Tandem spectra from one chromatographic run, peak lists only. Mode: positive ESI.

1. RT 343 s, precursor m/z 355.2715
-----
197.138 33
233.077 54
295.038 39
314.215 35
331.272 48
331.305 100
332.309 45
345.226 31
353.094 39
353.278 44
-----

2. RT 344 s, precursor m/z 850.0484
-----
179.003 27
222.124 23
246.931 27
321.221 27
337.104 27
501.010 27
675.975 28
808.009 100
809.008 48
850.049 51
-----

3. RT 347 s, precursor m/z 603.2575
-----
261.113 26
331.094 8
337.037 8
337.078 13
337.105 20
339.220 13
365.136 100
366.139 12
367.136 8
409.059 18
-----

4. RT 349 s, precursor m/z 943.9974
-----
287.057 57
316.204 42
330.205 43
337.063 100
337.217 57
365.224 50
435.085 41
557.172 43
628.168 68
941.143 66
-----

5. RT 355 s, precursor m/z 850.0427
-----
391.128 10
411.940 9
519.246 10
532.964 10
548.962 10
563.950 13
675.972 17
807.897 12
808.010 100
850.044 24
-----

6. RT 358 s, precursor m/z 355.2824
-----
207.206 60
211.136 76
229.159 79
233.039 52
297.118 100
331.299 86
332.319 70
-----

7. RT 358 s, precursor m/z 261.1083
-----
260.156 4
261.077 23
261.109 100
261.282 1
-----

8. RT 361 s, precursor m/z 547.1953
-----
233.041 4
233.078 13
234.298 2
337.104 100
338.050 5
338.104 20
339.054 2
339.108 5
344.961 2
509.053 2
-----

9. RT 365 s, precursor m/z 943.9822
-----
117.069 20
195.086 19
337.056 12
339.694 17
388.999 18
459.103 14
544.208 15
621.309 14
677.968 14
943.984 100
-----

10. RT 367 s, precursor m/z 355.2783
-----
103.075 14
163.076 13
238.227 10
295.220 18
312.247 12
321.217 10
331.306 28
332.194 22
353.268 15
355.279 100
-----

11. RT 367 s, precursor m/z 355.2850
-----
148.064 69
222.030 50
247.200 61
267.190 38
293.136 70
313.302 100
314.286 34
345.180 47
350.321 37
353.031 55
-----

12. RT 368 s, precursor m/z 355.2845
-----
111.121 40
232.905 65
243.145 40
248.096 37
266.215 38
295.264 41
326.263 54
331.200 45
331.266 44
331.306 100
-----

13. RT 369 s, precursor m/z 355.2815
-----
95.078 19
128.082 15
167.052 17
195.110 12
196.878 13
288.937 11
312.239 12
331.306 43
353.257 14
355.277 100
-----

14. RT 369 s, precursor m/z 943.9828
-----
156.092 19
313.018 11
337.037 12
337.102 19
488.143 13
535.209 14
605.017 17
836.940 11
884.682 12
943.992 100
-----

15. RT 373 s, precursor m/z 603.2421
-----
261.052 17
261.109 75
290.206 18
337.054 18
337.110 16
365.072 16
365.146 100
367.151 20
407.038 15
409.031 17
-----

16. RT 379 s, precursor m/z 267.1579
-----
191.101 14
215.032 12
233.134 11
249.044 12
263.056 13
264.831 8
267.155 100
-----

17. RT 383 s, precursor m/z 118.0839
-----
95.058 100
-----

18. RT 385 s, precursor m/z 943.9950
-----
204.075 18
216.912 18
265.140 16
292.783 21
337.093 21
365.147 18
495.012 20
565.339 19
941.599 15
943.988 100
-----

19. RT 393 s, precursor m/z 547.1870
-----
227.930 4
233.080 25
234.063 4
337.011 3
337.100 100
338.108 25
339.073 4
340.352 3
358.006 4
365.124 3
-----

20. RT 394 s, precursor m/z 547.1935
-----
231.107 2
233.043 4
233.080 16
234.030 2
250.013 3
337.007 4
337.100 100
338.057 3
338.095 13
339.113 4
-----

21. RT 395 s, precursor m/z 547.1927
-----
233.028 2
233.053 5
233.078 17
234.080 5
235.074 3
337.053 8
337.102 100
338.107 16
339.112 2
527.053 3
-----

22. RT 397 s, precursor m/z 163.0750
-----
105.031 68
163.077 100
-----

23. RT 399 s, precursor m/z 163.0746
-----
105.035 43
131.079 3
163.072 100
-----

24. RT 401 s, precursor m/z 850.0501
-----
236.976 20
277.101 17
277.969 16
365.136 17
389.056 21
807.914 24
807.998 84
808.018 100
808.939 19
850.062 55
-----

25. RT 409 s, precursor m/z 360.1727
-----
149.049 17
160.955 9
163.032 25
163.080 100
301.177 14
333.260 14
339.153 9
-----

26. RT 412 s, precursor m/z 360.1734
-----
105.038 17
149.053 16
163.025 15
163.054 26
163.077 100
179.015 13
181.077 10
333.256 17
339.213 9
343.153 15
-----

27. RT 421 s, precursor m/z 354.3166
-----
131.084 49
145.107 58
160.991 45
233.049 33
331.267 85
331.301 79
332.252 73
332.302 100
333.311 58
349.298 38
-----

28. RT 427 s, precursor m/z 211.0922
-----
99.041 12
105.029 13
106.034 13
149.060 100
150.058 17
175.145 5
-----

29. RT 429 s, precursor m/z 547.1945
-----
172.050 2
233.077 14
234.058 2
235.084 2
307.026 3
336.690 2
337.105 100
338.060 4
338.103 20
339.097 2
-----

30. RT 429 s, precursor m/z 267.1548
-----
185.189 31
249.020 60
249.141 100
-----

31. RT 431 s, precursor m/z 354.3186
-----
101.044 25
121.067 22
161.098 21
313.300 32
331.294 100
332.259 19
332.295 25
349.303 23
351.299 17
352.195 19
-----

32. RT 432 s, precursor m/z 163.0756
-----
105.033 32
163.073 100
-----

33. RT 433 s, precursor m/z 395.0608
-----
261.097 13
262.106 8
309.146 12
325.219 12
337.107 100
338.117 17
353.271 9
378.319 9
392.205 3
-----

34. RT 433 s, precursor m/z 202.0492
-----
185.135 12
202.048 100
-----

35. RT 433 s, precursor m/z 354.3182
-----
113.031 15
147.072 14
177.124 12
269.086 16
313.294 42
331.204 11
331.298 100
332.286 24
332.307 28
333.315 15
-----

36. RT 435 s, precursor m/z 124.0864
-----
123.096 19
124.085 100
-----

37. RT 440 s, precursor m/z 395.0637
-----
129.092 22
181.015 9
337.022 10
337.057 11
337.102 100
338.102 42
352.011 12
353.289 10
356.112 10
371.211 9
-----

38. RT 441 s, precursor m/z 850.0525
-----
82.946 24
175.984 27
263.077 23
280.015 24
319.921 40
337.113 54
807.935 69
808.010 100
808.998 85
850.048 42
-----

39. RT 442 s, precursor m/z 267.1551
-----
153.013 13
166.049 12
177.127 13
209.119 9
210.158 12
249.152 15
249.178 14
267.155 100
-----

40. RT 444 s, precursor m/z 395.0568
-----
326.188 13
336.981 6
337.104 100
338.060 9
338.107 9
339.105 18
339.166 12
353.294 12
391.249 15
393.299 11
-----

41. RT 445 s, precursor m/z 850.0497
-----
173.074 19
198.984 24
337.091 52
339.942 19
401.866 25
543.967 24
807.887 28
807.948 24
808.022 100
808.979 23
-----

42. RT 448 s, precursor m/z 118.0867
-----
105.016 10
118.087 100
-----

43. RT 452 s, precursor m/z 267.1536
-----
95.089 100
182.071 66
227.983 39
-----

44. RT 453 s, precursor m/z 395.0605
-----
233.035 12
235.083 16
337.101 100
337.311 10
338.097 16
353.284 12
393.229 14
-----

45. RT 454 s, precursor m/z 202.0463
-----
153.074 16
202.048 100
-----

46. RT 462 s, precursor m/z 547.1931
-----
233.079 10
236.077 4
331.265 5
336.997 3
337.104 100
338.063 10
338.092 12
338.110 13
339.116 5
478.993 3
-----

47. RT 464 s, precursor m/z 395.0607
-----
80.954 10
160.958 10
317.192 11
335.137 12
335.165 19
337.101 100
338.106 13
393.246 11
393.276 16
393.310 17
-----

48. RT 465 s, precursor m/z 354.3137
-----
90.984 15
95.020 15
99.059 20
313.301 17
314.293 12
331.287 48
331.311 56
332.305 26
333.304 12
354.317 100
-----

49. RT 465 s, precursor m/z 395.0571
-----
257.162 10
295.168 9
310.311 12
312.139 9
331.295 11
337.033 10
337.103 100
338.124 10
339.008 10
339.101 14
-----

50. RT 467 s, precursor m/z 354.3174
-----
75.026 9
99.047 8
113.073 11
313.295 26
331.217 10
331.300 72
332.276 14
332.304 38
333.295 15
354.315 100
-----

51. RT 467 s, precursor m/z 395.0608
-----
150.009 16
207.209 11
220.778 6
285.033 10
337.102 100
338.098 3
353.290 13
377.288 9
388.713 4
-----

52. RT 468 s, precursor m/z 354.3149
-----
105.023 8
117.072 13
222.041 11
233.078 11
313.288 16
331.042 9
331.304 100
332.298 11
349.310 12
354.317 82
-----

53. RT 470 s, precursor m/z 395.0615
-----
80.950 13
158.969 7
177.129 15
335.146 13
336.965 14
337.102 100
338.102 23
338.809 12
348.292 10
354.267 7
-----

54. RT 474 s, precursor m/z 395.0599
-----
167.014 13
181.975 10
195.075 9
215.187 9
280.163 7
327.987 10
337.033 24
337.106 100
353.295 13
367.960 10
-----

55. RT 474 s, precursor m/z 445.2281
-----
80.962 23
132.986 22
233.082 30
258.977 21
315.089 14
316.097 16
343.159 15
437.262 13
443.336 13
445.233 100
-----

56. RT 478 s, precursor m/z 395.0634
-----
149.032 22
242.831 20
265.957 18
280.134 14
295.163 35
327.063 28
337.107 100
339.112 17
377.246 18
393.289 20
-----

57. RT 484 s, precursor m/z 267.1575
-----
109.064 30
143.846 9
209.120 20
221.147 26
227.236 21
249.147 17
264.882 8
267.154 100
-----

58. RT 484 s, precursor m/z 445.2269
-----
179.070 100
217.038 81
233.065 98
258.983 61
267.225 75
277.141 72
290.092 61
315.049 79
339.319 76
443.359 81
-----

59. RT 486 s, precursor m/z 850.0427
-----
115.075 33
236.962 39
337.070 41
337.101 100
338.114 49
366.136 45
807.842 36
808.006 89
809.000 38
850.049 72
-----

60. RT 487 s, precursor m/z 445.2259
-----
101.065 15
179.051 20
179.068 15
233.074 21
259.044 15
261.111 13
315.065 17
333.091 17
443.332 23
445.231 100
-----

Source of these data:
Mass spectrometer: maXis
Method: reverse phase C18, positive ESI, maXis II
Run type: blank
Title: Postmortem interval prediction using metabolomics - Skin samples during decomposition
